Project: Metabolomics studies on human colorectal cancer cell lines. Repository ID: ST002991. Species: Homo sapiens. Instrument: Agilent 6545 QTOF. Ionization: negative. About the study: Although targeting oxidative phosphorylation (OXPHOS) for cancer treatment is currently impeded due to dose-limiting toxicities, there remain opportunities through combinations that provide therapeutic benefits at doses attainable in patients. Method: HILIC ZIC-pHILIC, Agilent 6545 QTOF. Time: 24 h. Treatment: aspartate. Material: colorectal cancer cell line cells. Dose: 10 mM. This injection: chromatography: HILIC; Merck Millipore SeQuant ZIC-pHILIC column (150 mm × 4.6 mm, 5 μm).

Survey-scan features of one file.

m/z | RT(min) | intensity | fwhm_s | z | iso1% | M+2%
102.056 | 28.28 | 2.5e3 | 52 | - | - | -
233.038 | 28.29 | 3.2e3 | 20 | - | - | -
138.937 | 28.29 | 2.9e3 | 13 | - | - | -
156.947 | 28.32 | 1.1e4 | 47 | - | - | -
310.922 | 28.37 | 6.9e3 | 10 | - | - | -
335.040 | 28.37 | 2.8e3 | 8 | - | - | -
155.962 | 28.38 | 7.4e3 | 50 | - | - | -
418.099 | 28.39 | 3.4e3 | 9 | 1 | 36 | -
169.098 | 28.40 | 2.7e3 | 52 | - | - | -
234.940 | 28.41 | 4.4e3 | 5 | - | - | -
138.939 | 28.42 | 2.4e3 | 5 | - | - | -
122.968 | 28.47 | 2.4e3 | 11 | - | - | -
258.940 | 28.55 | 4.8e3 | 52 | - | - | -
326.051 | 28.58 | 3.3e3 | 5 | - | - | -
234.924 | 28.60 | 9.6e3 | 41 | - | - | -
370.891 | 28.60 | 2.9e3 | 26 | - | - | -
262.144 | 28.62 | 3.0e3 | 62 | - | - | -
310.922 | 28.64 | 7.6e3 | 16 | - | - | -
138.937 | 28.64 | 3.2e3 | 14 | - | - | -
435.106 | 28.65 | 5.2e3 | 8 | - | - | -
313.930 | 28.71 | 4.5e3 | 31 | - | - | -
262.146 | 28.71 | 3.1e3 | 6 | - | - | -
313.951 | 28.71 | 2.6e3 | 14 | - | - | -
116.941 | 28.73 | 7.9e3 | 5 | - | - | -
293.196 | 28.73 | 7.6e3 | 9 | - | - | -
334.546 | 28.73 | 5.3e3 | 9 | - | - | -
61.989 | 28.73 | 5.3e3 | 5 | - | - | -
139.999 | 28.73 | 3.5e3 | 5 | - | - | -
138.985 | 28.73 | 3.1e3 | 5 | - | - | -
171.012 | 28.74 | 1.2e4 | 4 | - | - | -
238.996 | 28.74 | 1.2e4 | 4 | - | - | -
196.905 | 28.74 | 1.1e4 | 7 | - | - | -
467.139 | 28.74 | 1.1e4 | 5 | 1 | 24 | -
240.160 | 28.74 | 1.0e4 | 9 | - | - | -
208.934 | 28.74 | 1.0e4 | 4 | - | - | -
350.860 | 28.74 | 9.9e3 | 5 | - | - | -
223.187 | 28.74 | 9.7e3 | 5 | - | - | -
93.035 | 28.74 | 8.7e3 | 4 | - | - | -
361.999 | 28.74 | 8.6e3 | 5 | - | - | -
338.993 | 28.74 | 8.0e3 | 6 | - | - | -
244.985 | 28.74 | 7.8e3 | 5 | - | - | -
441.125 | 28.74 | 7.7e3 | 3 | 1 | 37 | -
286.911 | 28.74 | 7.4e3 | 4 | - | - | -
176.911 | 28.74 | 7.1e3 | 5 | - | - | -
188.997 | 28.74 | 6.8e3 | 6 | - | - | -
178.993 | 28.74 | 5.9e3 | 5 | - | - | -
192.911 | 28.74 | 5.5e3 | 4 | - | - | -
414.124 | 28.74 | 5.0e3 | 5 | - | - | -
208.951 | 28.74 | 4.9e3 | 2 | - | - | -
240.178 | 28.74 | 4.9e3 | 10 | - | - | -
362.020 | 28.74 | 4.9e3 | 3 | - | - | -
222.983 | 28.74 | 4.5e3 | 3 | - | - | -
93.047 | 28.74 | 4.4e3 | 6 | - | - | -
99.926 | 28.74 | 4.4e3 | 9 | - | - | -
426.079 | 28.74 | 4.0e3 | 5 | - | - | -
210.931 | 28.74 | 4.0e3 | 3 | - | - | -
128.997 | 28.74 | 3.7e3 | 7 | - | - | -
200.985 | 28.74 | 3.6e3 | 6 | - | - | -
240.997 | 28.74 | 3.3e3 | 6 | - | - | -
288.907 | 28.74 | 3.2e3 | 7 | - | - | -
179.010 | 28.74 | 3.1e3 | 3 | - | - | -
190.997 | 28.74 | 3.1e3 | 2 | - | - | -
156.996 | 28.74 | 2.9e3 | 11 | - | - | -
93.008 | 28.74 | 2.7e3 | 3 | - | - | -
288.993 | 28.75 | 1.1e4 | 5 | - | - | -
388.892 | 28.75 | 9.3e3 | 6 | - | - | -
181.006 | 28.75 | 7.9e3 | 5 | - | - | -
564.854 | 28.75 | 7.0e3 | 5 | - | - | -
294.981 | 28.75 | 7.0e3 | 5 | - | - | -
388.967 | 28.75 | 7.0e3 | 10 | - | - | -
131.007 | 28.75 | 6.7e3 | 6 | - | - | -
267.180 | 28.75 | 6.6e3 | 6 | - | - | -
466.866 | 28.75 | 6.3e3 | 5 | - | - | -
281.000 | 28.75 | 6.1e3 | 6 | - | - | -
272.980 | 28.75 | 5.6e3 | 5 | - | - | -
199.005 | 28.75 | 5.1e3 | 6 | - | - | -
322.975 | 28.75 | 4.4e3 | 6 | - | - | -
228.991 | 28.75 | 4.3e3 | 6 | - | - | -
350.881 | 28.75 | 4.1e3 | 7 | - | - | -
92.996 | 28.75 | 4.0e3 | 6 | - | - | -
388.991 | 28.75 | 3.8e3 | 7 | - | - | -
339.922 | 28.75 | 3.7e3 | 2 | - | - | -
172.008 | 28.75 | 3.3e3 | 7 | - | - | -
286.932 | 28.75 | 3.3e3 | 3 | - | - | -
376.856 | 28.75 | 3.2e3 | 8 | - | - | -
372.973 | 28.75 | 2.8e3 | 4 | - | - | -
229.008 | 28.75 | 2.5e3 | 3 | - | - | -
455.835 | 28.76 | 1.2e4 | 5 | - | - | -
533.811 | 28.76 | 1.1e4 | 4 | - | - | -
318.887 | 28.76 | 1.0e4 | 5 | - | - | -
95.992 | 28.76 | 8.4e3 | 49 | - | - | -
563.855 | 28.76 | 7.4e3 | 6 | - | - | -
551.821 | 28.76 | 7.3e3 | 4 | - | - | -
78.968 | 28.76 | 6.4e3 | 20 | - | - | -
491.854 | 28.76 | 5.9e3 | 4 | - | - | -
594.773 | 28.76 | 5.8e3 | 5 | - | - | -
259.938 | 28.76 | 4.8e3 | 7 | - | - | -
569.836 | 28.76 | 4.7e3 | 5 | - | - | -
630.801 | 28.76 | 4.3e3 | 4 | - | - | -
275.882 | 28.76 | 4.2e3 | 6 | - | - | -
509.871 | 28.76 | 3.9e3 | 6 | - | - | -
459.828 | 28.76 | 3.7e3 | 4 | - | - | -
199.006 | 28.76 | 3.6e3 | 10 | - | - | -
612.786 | 28.76 | 3.5e3 | 3 | - | - | -
848.770 | 28.76 | 3.3e3 | 3 | - | - | -
466.891 | 28.76 | 3.3e3 | 4 | - | - | -
400.862 | 28.76 | 3.3e3 | 5 | - | - | -
550.768 | 28.76 | 2.7e3 | 3 | - | - | -
331.000 | 28.76 | 2.6e3 | 11 | - | - | -
552.843 | 28.77 | 1.2e4 | 7 | - | - | -
666.827 | 28.77 | 1.2e4 | 5 | 1 | 46 | 44
640.831 | 28.77 | 1.2e4 | 5 | 1 | 35 | 30
492.877 | 28.77 | 1.2e4 | 7 | - | - | -
673.807 | 28.77 | 1.2e4 | 5 | - | - | -
621.825 | 28.77 | 1.1e4 | 5 | - | - | -
439.898 | 28.77 | 1.1e4 | 4 | - | - | -
257.924 | 28.77 | 1.1e4 | 8 | - | - | -
752.784 | 28.77 | 1.1e4 | 4 | 1 | 53 | 42
371.867 | 28.77 | 1.0e4 | 5 | - | - | -
430.857 | 28.77 | 9.9e3 | 6 | - | - | -
777.779 | 28.77 | 9.9e3 | 5 | - | - | -
648.816 | 28.77 | 9.8e3 | 5 | 1 | 52 | -
692.815 | 28.77 | 9.4e3 | 5 | 1 | 63 | 43
490.801 | 28.77 | 9.4e3 | 4 | 1 | 35 | 38
655.796 | 28.77 | 9.1e3 | 5 | - | - | -
77.970 | 28.77 | 9.0e3 | 7 | - | - | -
560.804 | 28.77 | 8.9e3 | 5 | 1 | 40 | 34
804.773 | 28.77 | 8.4e3 | 4 | 1 | 62 | 44
614.837 | 28.77 | 8.4e3 | 5 | 1 | 53 | -
760.767 | 28.77 | 8.3e3 | 5 | 1 | 55 | -
718.809 | 28.77 | 7.9e3 | 5 | 1 | 51 | 34
681.792 | 28.77 | 7.7e3 | 4 | - | - | -
606.854 | 28.77 | 7.3e3 | 5 | 1 | 39 | -
726.794 | 28.77 | 7.2e3 | 5 | 1 | 56 | 41
770.793 | 28.77 | 7.2e3 | 4 | 1 | 49 | 45
214.914 | 28.77 | 7.1e3 | 6 | - | - | -
744.802 | 28.77 | 6.9e3 | 5 | 1 | 50 | 34
604.812 | 28.77 | 6.8e3 | 5 | 1 | 44 | -
856.755 | 28.77 | 6.4e3 | 4 | 1 | 75 | 61
796.788 | 28.77 | 6.3e3 | 5 | 1 | 70 | 51
637.786 | 28.77 | 5.8e3 | 5 | - | - | -
432.885 | 28.77 | 5.7e3 | 5 | - | - | -
516.854 | 28.77 | 5.6e3 | 5 | - | - | -
257.943 | 28.77 | 5.5e3 | 11 | - | - | -
881.752 | 28.77 | 5.1e3 | 3 | - | - | -
734.773 | 28.77 | 5.1e3 | 5 | - | - | -
587.853 | 28.77 | 5.1e3 | 5 | - | - | -
684.818 | 28.77 | 5.0e3 | 4 | - | - | -
490.826 | 28.77 | 4.9e3 | 6 | - | - | -
691.820 | 28.77 | 4.8e3 | 4 | - | - | -
874.764 | 28.77 | 4.6e3 | 3 | 1 | 75 | -
759.769 | 28.77 | 4.6e3 | 4 | - | - | -
559.808 | 28.77 | 4.5e3 | 4 | - | - | -
855.756 | 28.77 | 4.3e3 | 3 | - | - | -
795.789 | 28.77 | 4.3e3 | 3 | - | - | -
751.788 | 28.77 | 4.2e3 | 4 | - | - | -
665.828 | 28.77 | 4.1e3 | 5 | - | - | -
576.822 | 28.77 | 4.0e3 | 5 | - | - | -
276.931 | 28.77 | 3.8e3 | 6 | - | - | -
613.837 | 28.77 | 3.8e3 | 3 | - | - | -
838.746 | 28.77 | 3.8e3 | 4 | - | - | -
830.763 | 28.77 | 3.7e3 | 5 | - | - | -
448.846 | 28.77 | 3.6e3 | 3 | - | - | -
516.797 | 28.77 | 3.5e3 | 3 | - | - | -
864.741 | 28.77 | 3.5e3 | 3 | - | - | -
214.932 | 28.77 | 3.4e3 | 28 | - | - | -
647.820 | 28.77 | 3.3e3 | 5 | - | - | -
769.796 | 28.77 | 3.2e3 | 4 | - | - | -
620.827 | 28.77 | 3.2e3 | 5 | - | - | -
545.106 | 28.77 | 3.1e3 | 6 | - | - | -
934.732 | 28.77 | 3.1e3 | 3 | - | - | -
276.879 | 28.77 | 3.0e3 | 7 | - | - | -
822.777 | 28.77 | 3.0e3 | 5 | - | - | -
907.745 | 28.77 | 2.9e3 | 3 | - | - | -
810.842 | 28.77 | 2.9e3 | 5 | - | - | -
743.801 | 28.77 | 2.9e3 | 6 | - | - | -
438.877 | 28.77 | 2.8e3 | 5 | - | - | -
200.952 | 28.77 | 2.5e3 | 17 | - | - | -
544.845 | 28.78 | 1.1e4 | 6 | 1 | 38 | 24
274.900 | 28.78 | 9.1e3 | 7 | - | - | -
197.958 | 28.78 | 8.2e3 | 12 | - | - | -
372.868 | 28.78 | 8.1e3 | 5 | - | - | -
882.749 | 28.78 | 7.5e3 | 4 | 1 | 65 | 46
100.934 | 28.78 | 7.4e3 | 8 | - | - | -
115.934 | 28.78 | 6.7e3 | 8 | - | - | -
178.911 | 28.78 | 6.6e3 | 7 | - | - | -
803.775 | 28.78 | 6.2e3 | 5 | - | - | -
379.908 | 28.78 | 5.9e3 | 7 | - | - | -
380.926 | 28.78 | 5.3e3 | 8 | - | - | -
371.889 | 28.78 | 5.0e3 | 5 | - | - | -
318.908 | 28.78 | 4.7e3 | 5 | - | - | -
698.801 | 28.78 | 4.6e3 | 4 | - | - | -
960.727 | 28.78 | 4.5e3 | 4 | 1 | 68 | -
725.796 | 28.78 | 4.5e3 | 5 | - | - | -
210.900 | 28.78 | 4.4e3 | 7 | - | - | -
908.743 | 28.78 | 4.0e3 | 3 | - | - | -
561.858 | 28.78 | 3.7e3 | 6 | - | - | -
77.981 | 28.78 | 3.6e3 | 14 | - | - | -
178.926 | 28.78 | 3.6e3 | 7 | - | - | -
959.728 | 28.78 | 3.5e3 | 3 | - | - | -
786.760 | 28.78 | 3.4e3 | 3 | - | - | -
379.930 | 28.78 | 3.4e3 | 30 | - | - | -
717.808 | 28.78 | 3.2e3 | 4 | - | - | -
115.921 | 28.79 | 1.2e4 | 9 | - | - | -
198.971 | 28.79 | 1.2e4 | 20 | - | - | -
380.905 | 28.79 | 1.1e4 | 9 | 1 | 30 | -
132.923 | 28.79 | 7.2e3 | 8 | - | - | -
543.846 | 28.79 | 5.7e3 | 5 | - | - | -
521.844 | 28.79 | 4.6e3 | 5 | - | - | -
197.975 | 28.79 | 4.1e3 | 18 | - | - | -
362.894 | 28.79 | 4.0e3 | 17 | - | - | -
301.930 | 28.79 | 3.9e3 | 11 | - | - | -
302.946 | 28.79 | 3.9e3 | 4 | - | - | -
543.872 | 28.79 | 3.4e3 | 5 | - | - | -
829.768 | 28.79 | 2.5e3 | 3 | - | - | -
251.030 | 28.81 | 1.2e4 | 26 | - | - | -
302.928 | 28.81 | 7.2e3 | 15 | - | - | -
100.946 | 28.81 | 4.1e3 | 7 | - | - | -
288.948 | 28.81 | 4.1e3 | 14 | - | - | -
541.473 | 28.81 | 3.2e3 | 16 | - | - | -
132.938 | 28.81 | 3.0e3 | 26 | - | - | -
288.877 | 28.81 | 2.7e3 | 7 | - | - | -
242.961 | 28.82 | 1.0e4 | 24 | - | - | -
241.964 | 28.82 | 6.3e3 | 11 | - | - | -
242.980 | 28.82 | 5.2e3 | 25 | - | - | -
199.954 | 28.82 | 3.9e3 | 25 | - | - | -
426.083 | 28.82 | 3.1e3 | 9 | - | - | -
241.984 | 28.83 | 2.8e3 | 17 | - | - | -
163.987 | 28.84 | 4.1e3 | 49 | - | - | -
248.078 | 28.84 | 3.8e3 | 9 | - | - | -
233.039 | 28.86 | 2.8e3 | 3 | - | - | -
349.873 | 28.87 | 3.0e3 | 102 | - | - | -
166.070 | 28.87 | 2.5e3 | 22 | - | - | -
436.109 | 28.91 | 7.6e3 | 5 | - | - | -
166.054 | 28.91 | 5.1e3 | 227 | - | - | -
355.080 | 28.92 | 2.8e3 | 5 | - | - | -
472.965 | 28.92 | 2.5e3 | 16 | - | - | -
588.877 | 28.93 | 3.6e3 | 6 | - | - | -
302.947 | 28.93 | 2.6e3 | 7 | - | - | -
339.220 | 28.94 | 8.1e3 | 90 | - | - | -
486.134 | 28.94 | 3.1e3 | 39 | - | - | -
163.051 | 28.94 | 2.8e3 | 38 | - | - | -
397.060 | 28.95 | 1.2e4 | 89 | - | - | -
344.062 | 28.95 | 6.2e3 | 83 | - | - | -
499.173 | 28.95 | 5.1e3 | 13 | - | - | -
90.021 | 28.95 | 4.9e3 | 110 | - | - | -
411.111 | 28.95 | 4.7e3 | 10 | - | - | -
394.997 | 28.95 | 4.5e3 | 13 | - | - | -
344.999 | 28.95 | 4.3e3 | 17 | - | - | -
606.016 | 28.95 | 2.5e3 | 11 | - | - | -
111.000 | 28.96 | 6.3e3 | 99 | - | - | -
510.875 | 28.96 | 4.5e3 | 47 | 1 | 42 | -
485.156 | 28.96 | 4.5e3 | 18 | - | - | -
355.077 | 28.96 | 4.0e3 | 7 | - | - | -
472.942 | 28.96 | 3.9e3 | 27 | - | - | -
605.018 | 28.96 | 3.9e3 | 13 | - | - | -
90.010 | 28.97 | 1.1e4 | 24 | - | - | -
165.019 | 28.97 | 1.0e4 | 95 | - | - | -
155.988 | 28.97 | 8.3e3 | 88 | - | - | -
494.991 | 28.97 | 5.5e3 | 14 | - | - | -
444.994 | 28.97 | 4.0e3 | 7 | - | - | -
184.937 | 28.97 | 3.6e3 | 16 | - | - | -
330.999 | 28.97 | 3.4e3 | 9 | - | - | -
456.855 | 28.97 | 2.7e3 | 9 | - | - | -
648.023 | 28.97 | 2.6e3 | 14 | - | - | -
606.858 | 28.97 | 2.6e3 | 34 | - | - | -
473.868 | 28.97 | 2.6e3 | 4 | - | - | -
485.132 | 28.99 | 9.3e3 | 20 | - | - | -
137.955 | 28.99 | 7.4e3 | 17 | - | - | -
121.029 | 28.99 | 7.1e3 | 71 | - | - | -
343.057 | 28.99 | 3.9e3 | 48 | - | - | -
398.063 | 28.99 | 3.0e3 | 14 | - | - | -
156.944 | 28.99 | 2.7e3 | 6 | - | - | -
164.051 | 29.00 | 1.2e4 | 97 | - | - | -
604.015 | 29.00 | 9.2e3 | 16 | - | - | -
434.122 | 29.00 | 7.6e3 | 18 | - | - | -
251.049 | 29.00 | 6.5e3 | 48 | - | - | -
397.083 | 29.00 | 6.5e3 | 39 | - | - | -
513.163 | 29.00 | 6.2e3 | 17 | - | - | -
276.045 | 29.00 | 5.7e3 | 10 | - | - | -
189.033 | 29.00 | 4.5e3 | 11 | - | - | -
109.942 | 29.00 | 4.3e3 | 18 | - | - | -
380.927 | 29.00 | 4.0e3 | 33 | - | - | -
335.058 | 29.00 | 3.5e3 | 7 | - | - | -
513.190 | 29.00 | 3.3e3 | 16 | - | - | -
162.956 | 29.00 | 3.2e3 | 16 | - | - | -
471.116 | 29.00 | 3.2e3 | 15 | - | - | -
500.150 | 29.00 | 3.1e3 | 43 | - | - | -
233.039 | 29.00 | 3.0e3 | 64 | - | - | -
544.870 | 29.00 | 2.7e3 | 5 | - | - | -
121.044 | 29.01 | 4.5e3 | 66 | - | - | -
156.004 | 29.01 | 4.2e3 | 76 | - | - | -
253.529 | 29.01 | 3.4e3 | 10 | - | - | -
326.208 | 29.01 | 3.2e3 | 19 | - | - | -
332.903 | 29.02 | 4.5e3 | 22 | - | - | -
340.203 | 29.02 | 3.9e3 | 91 | - | - | -
100.946 | 29.03 | 2.8e3 | 10 | - | - | -
224.020 | 29.03 | 2.5e3 | 20 | - | - | -
344.041 | 29.04 | 1.0e4 | 100 | - | - | -
254.019 | 29.04 | 3.7e3 | 5 | - | - | -
332.923 | 29.05 | 2.5e3 | 6 | - | - | -
111.013 | 29.06 | 3.2e3 | 104 | - | - | -
472.948 | 29.08 | 2.7e3 | 5 | - | - | -
604.047 | 29.09 | 2.5e3 | 5 | - | - | -
209.027 | 29.12 | 3.2e3 | 40 | - | - | -
165.036 | 29.17 | 6.6e3 | 98 | - | - | -
394.998 | 29.20 | 3.9e3 | 11 | - | - | -
328.944 | 29.20 | 2.6e3 | 21 | - | - | -
434.122 | 29.22 | 5.5e3 | 4 | - | - | -
331.001 | 29.24 | 4.0e3 | 9 | - | - | -
250.974 | 29.26 | 4.4e3 | 5 | - | - | -
345.043 | 29.26 | 2.6e3 | 14 | - | - | -
344.999 | 29.27 | 3.9e3 | 14 | - | - | -
224.020 | 29.27 | 2.7e3 | 21 | - | - | -
254.021 | 29.28 | 4.5e3 | 16 | - | - | -
376.031 | 29.28 | 3.1e3 | 34 | - | - | -
238.127 | 29.28 | 2.5e3 | 26 | - | - | -
418.098 | 29.29 | 5.3e3 | 7 | - | - | -
79.958 | 29.29 | 4.4e3 | 50 | - | - | -
189.032 | 29.29 | 4.3e3 | 35 | - | - | -
116.929 | 29.29 | 3.1e3 | 39 | - | - | -
519.847 | 29.29 | 2.8e3 | 8 | - | - | -
189.047 | 29.29 | 2.6e3 | 9 | - | - | -
436.110 | 29.30 | 1.1e4 | 18 | 1 | 20 | -
396.864 | 29.30 | 1.0e4 | 10 | - | - | -
527.067 | 29.30 | 6.3e3 | 10 | - | - | -
440.895 | 29.30 | 5.2e3 | 7 | - | - | -
634.098 | 29.30 | 3.5e3 | 10 | - | - | -
254.002 | 29.30 | 3.5e3 | 16 | - | - | -
347.124 | 29.30 | 3.3e3 | 54 | - | - | -
144.060 | 29.30 | 3.1e3 | 16 | - | - | -
439.897 | 29.30 | 2.9e3 | 15 | - | - | -
430.973 | 29.31 | 4.6e3 | 30 | - | - | -
326.208 | 29.31 | 3.4e3 | 47 | - | - | -
209.009 | 29.31 | 2.7e3 | 37 | - | - | -
223.187 | 29.31 | 2.5e3 | 8 | - | - | -
297.171 | 29.32 | 5.7e3 | 15 | - | - | -
288.994 | 29.32 | 2.9e3 | 25 | - | - | -
78.968 | 29.32 | 2.5e3 | 5 | - | - | -
265.149 | 29.33 | 4.5e3 | 37 | - | - | -
335.056 | 29.33 | 3.2e3 | 6 | - | - | -
594.989 | 29.33 | 3.1e3 | 12 | - | - | -
1171.978 | 29.33 | 2.8e3 | 109 | - | - | -
265.166 | 29.33 | 2.8e3 | 10 | - | - | -
208.042 | 29.35 | 8.0e3 | 81 | - | - | -
411.111 | 29.35 | 3.3e3 | 9 | - | - | -
312.192 | 29.35 | 3.2e3 | 51 | - | - | -
398.064 | 29.35 | 2.9e3 | 72 | - | - | -
451.102 | 29.35 | 2.6e3 | 3 | - | - | -
373.104 | 29.35 | 2.6e3 | 15 | - | - | -
669.109 | 29.35 | 2.5e3 | 22 | - | - | -
135.945 | 29.36 | 1.0e4 | 9 | - | - | -
499.148 | 29.36 | 9.7e3 | 11 | - | - | -
292.892 | 29.36 | 6.2e3 | 11 | - | - | -
338.899 | 29.36 | 5.6e3 | 10 | - | - | -
474.842 | 29.36 | 5.3e3 | 9 | 1 | 38 | -
335.037 | 29.36 | 4.9e3 | 38 | - | - | -
292.911 | 29.36 | 4.1e3 | 9 | - | - | -
257.924 | 29.36 | 3.9e3 | 4 | - | - | -
355.079 | 29.36 | 3.3e3 | 20 | - | - | -
517.850 | 29.36 | 3.2e3 | 9 | - | - | -
395.868 | 29.36 | 3.1e3 | 11 | - | - | -
518.849 | 29.37 | 6.3e3 | 12 | - | - | -
328.924 | 29.37 | 6.2e3 | 87 | - | - | -
396.887 | 29.37 | 5.1e3 | 9 | - | - | -
310.905 | 29.37 | 4.1e3 | 8 | - | - | -
397.865 | 29.37 | 3.8e3 | 9 | - | - | -
484.903 | 29.37 | 3.7e3 | 22 | - | - | -
274.882 | 29.37 | 2.8e3 | 4 | - | - | -
247.459 | 29.38 | 8.3e3 | 5 | - | - | -
135.960 | 29.38 | 6.4e3 | 7 | - | - | -
254.017 | 29.38 | 4.6e3 | 14 | - | - | -
398.864 | 29.38 | 2.7e3 | 7 | - | - | -
137.955 | 29.38 | 2.6e3 | 10 | - | - | -
189.048 | 29.38 | 2.4e3 | 5 | - | - | -
376.031 | 29.39 | 2.8e3 | 32 | - | - | -
257.926 | 29.44 | 3.1e3 | 11 | - | - | -
1170.975 | 29.52 | 1.0e4 | 132 | - | - | -
276.046 | 29.52 | 3.2e3 | 6 | - | - | -
499.173 | 29.52 | 2.7e3 | 16 | - | - | -
406.924 | 29.52 | 2.5e3 | 18 | - | - | -
397.084 | 29.53 | 4.8e3 | 57 | - | - | -
472.951 | 29.53 | 3.1e3 | 13 | - | - | -
355.077 | 29.55 | 3.4e3 | 51 | - | - | -
342.047 | 29.55 | 2.5e3 | 24 | - | - | -
189.035 | 29.56 | 2.8e3 | 5 | - | - | -
472.943 | 29.57 | 2.5e3 | 7 | - | - | -
434.123 | 29.58 | 4.9e3 | 6 | - | - | -
485.158 | 29.58 | 2.6e3 | 5 | - | - | -
250.975 | 29.62 | 5.2e3 | 4 | - | - | -
235.006 | 29.62 | 3.5e3 | 54 | - | - | -
250.994 | 29.62 | 3.0e3 | 8 | - | - | -
376.035 | 29.62 | 2.4e3 | 6 | - | - | -
298.913 | 29.64 | 2.6e3 | 57 | - | - | -
418.098 | 29.65 | 6.8e3 | 23 | - | - | -
787.181 | 29.65 | 6.1e3 | 64 | - | - | -
342.046 | 29.66 | 2.7e3 | 5 | - | - | -
345.042 | 29.67 | 2.5e3 | 4 | - | - | -
744.953 | 29.70 | 5.4e3 | 121 | - | - | -
250.977 | 29.70 | 4.9e3 | 22 | - | - | -
